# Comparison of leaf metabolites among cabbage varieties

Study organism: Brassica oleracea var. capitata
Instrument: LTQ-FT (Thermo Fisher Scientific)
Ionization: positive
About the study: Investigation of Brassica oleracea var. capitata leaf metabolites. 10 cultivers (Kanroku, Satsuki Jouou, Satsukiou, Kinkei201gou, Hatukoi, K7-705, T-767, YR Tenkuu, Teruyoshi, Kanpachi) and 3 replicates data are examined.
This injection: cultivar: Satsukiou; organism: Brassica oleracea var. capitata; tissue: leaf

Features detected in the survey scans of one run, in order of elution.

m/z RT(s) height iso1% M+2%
313.992 86 1.5e4 - -
1120.730 86 1.5e4 - -
379.039 86 1.4e4 - -
376.029 86 1.3e4 - -
1081.223 86 1.3e4 - -
153.998 86 1.2e4 - -
611.264 86 1.1e4 - -
308.977 86 1.1e4 - -
265.949 86 1.1e4 - -
811.942 86 1.0e4 - -
640.286 86 9.7e3 - -
829.891 86 9.0e3 - -
1360.762 103 4.2e4 146 -
380.032 103 3.3e4 - -
1114.553 103 3.2e4 139 -
641.271 103 2.8e4 - -
834.409 103 2.7e4 66 -
405.196 103 2.7e4 36 -
1080.554 103 2.5e4 - -
405.209 103 2.5e4 - -
304.636 103 2.3e4 - -
1080.889 103 2.2e4 - -
405.447 103 2.1e4 - -
405.460 103 2.1e4 - -
612.289 103 2.1e4 - -
626.280 103 1.9e4 - -
154.000 103 1.9e4 - -
405.201 103 1.9e4 25 -
1104.708 103 1.8e4 - -
304.645 103 1.8e4 24 -
1102.638 103 1.8e4 - -
818.396 103 1.7e4 - -
309.986 103 1.7e4 - -
269.948 103 1.6e4 - -
405.451 103 1.5e4 - -
657.266 103 1.4e4 29 -
579.270 103 1.3e4 36 -
570.326 103 1.3e4 - -
608.275 103 1.3e4 - -
551.353 103 1.3e4 - -
